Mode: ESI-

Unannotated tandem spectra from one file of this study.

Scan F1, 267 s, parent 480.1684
<pre>
220.0614/96
411.1327/100
442.1953/5
</pre>

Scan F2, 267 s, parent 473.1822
<pre>
117.0192/27
329.1755/16
473.1787/100
</pre>

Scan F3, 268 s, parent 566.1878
<pre>
566.1878/100
</pre>

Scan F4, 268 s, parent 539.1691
<pre>
539.1688/100
</pre>

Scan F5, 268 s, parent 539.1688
<pre>
463.1870/7
539.1667/100
</pre>

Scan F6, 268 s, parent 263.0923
<pre>
263.0922/100
</pre>

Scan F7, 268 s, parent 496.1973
<pre>
496.1972/100
</pre>

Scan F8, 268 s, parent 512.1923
<pre>
512.1923/100
</pre>

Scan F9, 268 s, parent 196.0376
<pre>
196.0376/100
</pre>

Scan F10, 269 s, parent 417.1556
<pre>
417.1557/100
</pre>

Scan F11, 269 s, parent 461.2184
<pre>
197.0820/23
461.2149/100
</pre>

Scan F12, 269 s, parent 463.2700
<pre>
112.9856/10
174.9560/9
195.0662/5
329.2333/10
375.2176/4
391.1762/3
401.1604/12
417.1554/7
423.1813/6
423.2388/6
441.1917/100
442.1950/28
443.1964/4
457.1868/13
458.1902/4
459.2029/7
461.2186/3
463.2702/3
</pre>

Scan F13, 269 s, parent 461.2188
<pre>
461.2188/100
</pre>

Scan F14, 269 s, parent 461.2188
<pre>
85.0294/69
165.0556/72
197.0817/100
461.2170/98
</pre>

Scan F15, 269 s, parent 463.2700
<pre>
123.0453/42
463.2744/100
</pre>

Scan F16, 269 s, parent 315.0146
<pre>
315.0146/100
</pre>

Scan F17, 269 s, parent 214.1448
<pre>
89.0243/27
96.9600/18
112.9856/100
115.9206/15
116.9285/49
146.9610/8
169.0867/9
174.9558/88
195.0659/50
196.0374/16
214.1446/21
</pre>

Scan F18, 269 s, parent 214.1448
<pre>
74.0246/91
214.1446/100
</pre>

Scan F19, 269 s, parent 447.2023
<pre>
447.2021/100
</pre>

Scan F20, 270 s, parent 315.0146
<pre>
287.0198/9
315.0149/100
</pre>

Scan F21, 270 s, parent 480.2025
<pre>
480.2025/100
</pre>

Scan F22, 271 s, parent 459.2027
<pre>
459.2024/100
</pre>

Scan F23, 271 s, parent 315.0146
<pre>
287.0197/7
315.0149/100
</pre>

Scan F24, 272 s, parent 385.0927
<pre>
385.0929/100
</pre>

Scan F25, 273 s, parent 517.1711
<pre>
463.2332/12
517.1712/100
</pre>

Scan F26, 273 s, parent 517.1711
<pre>
471.1660/100
</pre>

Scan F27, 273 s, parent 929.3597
<pre>
929.3601/100
</pre>

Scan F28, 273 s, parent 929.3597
<pre>
123.0453/15
413.1972/100
</pre>

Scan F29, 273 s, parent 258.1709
<pre>
258.1709/100
</pre>

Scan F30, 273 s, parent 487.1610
<pre>
413.1969/100
414.2003/27
415.2024/4
447.2746/12
448.2780/3
487.1610/3
</pre>

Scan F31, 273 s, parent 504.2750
<pre>
61.9881/32
155.1191/18
504.2748/100
</pre>

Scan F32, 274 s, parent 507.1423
<pre>
471.1662/13
507.1441/100
</pre>

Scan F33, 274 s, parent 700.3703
<pre>
700.3701/100
</pre>

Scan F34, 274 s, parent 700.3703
<pre>
74.0246/28
130.0510/32
258.1713/100
441.1924/13
</pre>

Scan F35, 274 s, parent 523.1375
<pre>
523.1374/100
</pre>

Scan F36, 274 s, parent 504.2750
<pre>
413.1969/100
414.2002/27
415.2021/4
449.2201/3
487.1614/5
489.1765/20
490.1800/5
504.2750/8
</pre>

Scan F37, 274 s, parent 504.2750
<pre>
155.1191/2
164.0388/3
212.1405/5
254.1515/3
268.1667/6
376.1548/3
504.2754/100
</pre>

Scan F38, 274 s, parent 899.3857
<pre>
477.1683/75
478.1720/21
479.1644/28
480.1679/7
899.3857/100
</pre>

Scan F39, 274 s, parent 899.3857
<pre>
123.0453/18
413.1973/100
</pre>

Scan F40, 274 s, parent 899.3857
<pre>
413.1969/100
457.1865/33
</pre>

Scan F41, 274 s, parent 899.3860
<pre>
413.1972/100
457.1873/46
</pre>

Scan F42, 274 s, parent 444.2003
<pre>
400.2119/2
444.2014/100
</pre>

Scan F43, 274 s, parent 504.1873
<pre>
195.0662/13
441.1919/100
442.1951/28
443.1977/5
447.2021/4
477.1683/5
</pre>

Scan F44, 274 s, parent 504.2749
<pre>
61.9880/17
164.0388/4
212.1406/6
268.1669/7
504.2751/100
</pre>

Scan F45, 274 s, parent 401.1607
<pre>
401.1609/100
</pre>

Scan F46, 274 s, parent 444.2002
<pre>
444.2009/100
</pre>

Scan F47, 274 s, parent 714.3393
<pre>
714.3395/100
</pre>

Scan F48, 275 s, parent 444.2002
<pre>
400.2126/3
444.2011/100
</pre>

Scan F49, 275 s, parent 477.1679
<pre>
441.1919/100
477.1613/68
</pre>

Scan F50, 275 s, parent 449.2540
<pre>
59.0135/9
87.0451/9
123.0453/7
125.0609/6
155.0351/8
166.0636/8
363.2542/20
389.2339/7
449.2603/100
</pre>

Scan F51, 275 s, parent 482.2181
<pre>
482.2180/100
</pre>

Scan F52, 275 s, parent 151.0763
<pre>
151.0764/100
</pre>

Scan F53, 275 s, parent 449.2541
<pre>
195.0662/11
441.1918/100
442.1950/28
443.1976/5
449.2541/3
</pre>

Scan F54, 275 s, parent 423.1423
<pre>
423.1424/100
</pre>

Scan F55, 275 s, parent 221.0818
<pre>
221.0818/100
</pre>

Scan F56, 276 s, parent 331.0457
<pre>
331.0460/100
</pre>

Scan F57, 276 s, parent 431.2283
<pre>
431.2283/100
</pre>

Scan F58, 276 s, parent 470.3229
<pre>
130.0873/19
200.1659/6
242.1876/6
470.3242/100
</pre>

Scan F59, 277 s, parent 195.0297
<pre>
89.0243/19
96.9600/16
112.9855/59
116.9284/19
151.0762/19
174.9558/48
177.0918/26
181.0140/7
185.1179/9
195.0295/100
</pre>

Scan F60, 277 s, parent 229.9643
<pre>
227.9665/100
229.9643/91
</pre>

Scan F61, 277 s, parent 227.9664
<pre>
227.9664/100
</pre>

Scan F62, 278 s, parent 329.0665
<pre>
329.0666/100
</pre>

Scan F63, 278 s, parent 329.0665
<pre>
253.0506/19
271.0613/100
</pre>

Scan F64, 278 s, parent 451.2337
<pre>
447.2385/18
451.2335/100
</pre>

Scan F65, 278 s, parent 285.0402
<pre>
285.0405/100
</pre>

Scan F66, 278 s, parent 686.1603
<pre>
78.9189/38
227.9668/100
</pre>

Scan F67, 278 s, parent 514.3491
<pre>
514.3491/100
</pre>

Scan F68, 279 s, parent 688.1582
<pre>
78.9187/4
80.9167/40
227.9668/6
229.9647/100
</pre>

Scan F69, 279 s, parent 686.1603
<pre>
78.9187/100
227.9669/55
</pre>

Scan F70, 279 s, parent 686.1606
<pre>
78.9188/37
227.9670/100
</pre>

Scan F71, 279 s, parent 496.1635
<pre>
355.1550/6
441.1919/4
457.1869/100
458.1899/29
459.1924/5
493.1633/11
494.1666/3
</pre>

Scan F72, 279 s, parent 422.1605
<pre>
422.1607/100
</pre>

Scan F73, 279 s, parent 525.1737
<pre>
525.1738/100
</pre>

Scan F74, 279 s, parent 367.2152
<pre>
367.2155/100
</pre>
